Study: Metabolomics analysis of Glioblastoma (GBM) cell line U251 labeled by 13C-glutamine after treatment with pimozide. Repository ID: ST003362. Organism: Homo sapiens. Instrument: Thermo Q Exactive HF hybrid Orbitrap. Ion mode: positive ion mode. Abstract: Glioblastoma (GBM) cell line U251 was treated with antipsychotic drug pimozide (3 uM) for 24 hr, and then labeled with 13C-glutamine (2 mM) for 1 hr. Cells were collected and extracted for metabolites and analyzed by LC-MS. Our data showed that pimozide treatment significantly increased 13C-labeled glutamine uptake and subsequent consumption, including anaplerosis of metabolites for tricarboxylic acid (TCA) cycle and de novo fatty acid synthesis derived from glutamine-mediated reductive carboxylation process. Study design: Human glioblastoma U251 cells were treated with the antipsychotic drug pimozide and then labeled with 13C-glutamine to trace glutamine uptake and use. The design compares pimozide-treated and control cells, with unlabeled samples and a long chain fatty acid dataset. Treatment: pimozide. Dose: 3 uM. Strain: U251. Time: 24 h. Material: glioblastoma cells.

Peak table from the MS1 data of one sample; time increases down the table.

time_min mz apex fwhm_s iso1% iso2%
3.46 220.037 3.5e5 5 - -
3.48 134.106 4.5e5 6 - -
3.48 453.171 5.6e5 9 - -
3.48 147.044 1.4e6 8 - -
3.48 192.068 2.1e5 9 - -
3.49 95.049 5.8e5 8 - -
3.49 121.064 2.5e5 8 - -
3.50 288.202 2.2e5 11 - -
3.50 363.154 1.9e5 5 - -
3.51 124.047 2.1e5 8 - -
3.51 91.054 7.4e5 9 - -
3.52 344.090 8.2e5 16 - -
3.52 503.150 8.2e5 6 - -
3.52 388.022 2.4e5 14 - -
3.52 228.027 2.0e5 11 - -
3.53 504.154 2.0e5 6 29 -
3.54 323.079 1.3e6 9 - -
3.54 360.031 5.4e5 7 - -
3.54 366.039 4.7e5 13 - -
3.55 665.126 2.1e5 6 - -
3.55 304.065 4.8e5 9 13 -
3.55 74.060 3.8e5 65 - -
3.55 324.081 2.8e5 9 - -
3.56 158.154 3.6e5 16 - -
3.56 212.053 8.1e5 11 - -
3.58 139.050 3.2e5 13 - -
3.59 69.045 4.6e5 14 - -
3.59 130.050 3.4e5 12 - -
3.59 190.071 5.0e5 10 9 -
3.60 121.039 3.0e5 12 - -
3.61 258.109 3.7e5 21 - -
3.65 191.164 3.9e5 185 - -
3.69 138.066 4.8e5 11 - -
3.73 134.060 2.7e5 11 - -
3.78 248.149 2.6e5 14 - -
3.79 305.097 4.0e5 9 - -
3.79 176.065 4.7e5 13 - -
3.82 154.083 1.9e5 4 - -
3.83 134.106 5.3e5 15 - -
3.84 419.315 4.4e5 101 - -
3.86 84.081 3.4e5 22 - -
3.90 262.128 5.0e5 12 - -
3.92 332.188 3.2e5 11 - -
3.93 69.070 6.4e5 10 - -
3.96 550.410 1.9e5 16 - -
3.98 132.077 7.6e5 12 - -
3.99 185.164 5.0e5 17 - -
3.99 69.045 4.3e5 21 - -
4.01 84.081 2.6e5 9 - -
4.03 350.119 3.2e5 12 - -
4.04 144.982 3.1e5 57 - -
4.05 354.133 1.4e6 13 - -
4.06 432.235 2.1e5 38 - -
4.10 61.028 7.2e5 4 - -
4.12 146.117 2.0e5 9 - -
4.13 260.167 1.8e5 8 - -
4.14 175.086 4.3e5 3 - -
4.14 361.125 2.3e5 7 - -
4.15 405.207 2.9e5 13 - -
4.15 635.138 1.8e5 11 - -
4.15 279.158 1.7e5 44 - -
4.15 226.045 2.6e5 13 - -
4.15 620.171 1.7e5 9 - -
4.15 166.058 6.7e5 12 - -
4.15 137.079 5.8e5 11 - -
4.15 640.155 2.7e5 16 - -
4.15 91.054 7.0e5 12 - -
4.15 95.049 5.9e5 11 6 -
4.16 204.063 3.0e5 8 - -
4.16 220.037 1.8e5 5 - -
4.17 119.049 1.3e6 11 - -
4.17 147.044 1.2e6 11 - -
4.17 614.159 2.4e5 18 - -
4.18 139.050 5.5e5 5 - -
4.18 121.039 5.2e5 5 - -
4.19 244.190 2.4e5 8 - -
4.20 121.064 2.2e5 9 - -
4.20 124.047 2.0e5 9 - -
4.20 404.227 2.1e5 17 - -
4.20 510.290 2.1e5 12 - -
4.20 133.099 4.8e5 1 - -
4.21 307.584 4.0e5 19 - -
4.21 74.060 2.8e5 3 - -
4.21 190.053 2.0e5 2 - -
4.21 613.156 8.9e5 19 - -
4.21 623.190 4.5e5 19 - -
4.21 619.175 3.0e5 17 - -
4.21 436.253 2.3e5 23 - -
4.21 69.045 4.6e5 71 - -
4.22 316.284 1.8e5 1 - -
4.22 454.264 7.0e5 10 - -
4.22 438.268 4.6e5 21 - -
4.22 340.195 2.7e5 17 - -
4.22 406.242 2.4e5 2 - -
4.22 222.112 2.2e5 155 - -
4.22 480.279 2.1e5 10 - -
4.22 357.151 1.9e5 14 - -
4.22 448.253 1.8e5 5 - -
4.23 72.081 3.4e5 2 - -
4.24 139.075 1.9e5 13 - -
4.24 362.216 1.8e5 1 - -
4.24 312.099 8.3e5 23 - -
4.24 466.264 7.1e5 9 - -
4.24 512.306 3.3e5 11 - -
4.24 402.356 2.4e5 1 - -
4.24 394.242 2.4e5 26 - -
4.24 141.091 1.9e5 15 - -
4.24 197.000 3.9e5 16 - -
4.24 450.268 3.5e5 21 - -
4.24 524.306 2.6e5 11 - -
4.24 494.295 2.1e5 22 - -
4.24 455.266 2.0e5 3 - -
4.24 109.065 1.8e5 12 - -
4.24 392.227 6.2e5 22 - -
4.24 174.022 6.2e5 2 - -
4.24 380.227 5.3e5 28 - -
4.24 310.092 4.5e5 22 - -
4.24 310.590 2.7e5 2 - -
4.24 186.034 2.7e5 18 - -
4.24 171.101 2.2e5 3 - -
4.24 408.221 1.7e5 4 - -
4.24 468.278 2.9e5 15 - -
4.24 173.984 2.3e5 11 - -
4.24 334.185 2.0e5 11 - -
4.25 376.232 2.3e5 28 - -
4.25 152.070 1.8e5 13 - -
4.26 308.089 2.1e5 9 - -
4.27 142.122 2.4e5 2 - -
4.27 184.133 1.8e5 1 - -
4.28 210.089 1.2e6 2 9 -
4.28 116.143 4.4e5 2 - -
4.28 260.185 3.5e5 1 19 -
4.28 178.033 1.7e5 4 - -
4.28 286.310 1.7e5 1 - -
4.28 258.279 7.2e5 1 18 -
4.29 128.107 6.0e5 1 - -
4.29 177.041 2.5e5 5 - -
4.29 462.234 1.3e6 1 36 8
4.29 109.101 1.9e5 12 - -
4.30 302.304 4.0e5 1 23 -
4.30 272.258 3.8e5 1 - -
4.31 146.154 1.1e6 2 10 -
4.31 307.122 3.1e5 1 - -
4.31 282.279 2.3e5 12 - -
4.31 332.188 2.7e5 4 26 -
4.31 113.059 1.8e5 10 - -
4.32 246.242 4.0e5 1 10 -
4.32 296.257 2.5e5 12 - -
4.33 221.148 1.3e6 2 9 -
4.33 528.300 2.0e5 12 32 -
4.34 232.136 6.6e5 3 13 -
4.34 188.128 3.0e5 9 - -
4.34 260.167 1.9e5 3 - -
4.37 210.110 1.8e5 8 - -
4.38 170.117 3.2e5 10 - -
4.38 84.044 1.7e5 12 - -
4.41 202.180 8.5e5 18 - -
4.41 282.119 1.4e6 14 - -
4.41 278.159 2.4e5 13 - -
4.42 435.161 1.7e5 8 - -
4.43 290.142 1.8e5 4 - -
4.43 218.121 4.2e5 4 - -
4.43 453.170 3.0e5 10 - -
4.43 345.129 1.7e5 9 - -
4.44 84.081 4.4e5 12 - -
4.45 104.033 2.1e5 1 - -
4.45 101.059 1.9e5 2 - -
4.46 106.114 3.5e5 3 - -
4.46 285.131 2.5e5 1 - -
4.46 192.069 1.2e6 3 - -
4.46 150.058 2.0e5 2 - -
4.47 304.065 4.0e5 8 - -
4.47 360.032 3.2e5 6 - -
4.47 144.065 4.8e5 3 - -
4.47 106.111 1.1e6 9 - -
4.47 214.050 2.4e5 2 - -
4.48 60.081 6.5e5 10 - -
4.48 74.060 3.3e5 18 - -
4.49 143.118 1.0e6 4 - -
4.49 324.081 2.7e5 1 - -
4.49 665.126 2.5e5 1 - -
4.49 100.022 6.2e5 5 - -
4.49 147.030 6.1e5 5 - -
4.49 366.039 3.3e5 9 - -
4.50 794.599 3.9e5 1 - -
4.50 345.061 2.2e5 4 - -
4.50 323.079 1.1e6 11 - -
4.50 796.612 3.4e5 1 - -
4.51 148.023 4.7e5 6 - -
4.51 104.409 3.7e5 1 - -
4.52 103.806 3.1e5 2 - -
4.52 121.101 1.8e5 2 - -
4.52 102.091 2.0e5 1 - -
4.52 104.180 1.9e5 3 - -
4.53 836.606 2.1e5 2 - -
4.53 104.032 1.7e5 4 - -
4.53 329.156 3.4e5 16 - -
4.54 768.583 2.6e5 3 57 -
4.54 834.593 1.8e5 2 - -
4.54 436.253 1.7e5 2 - -
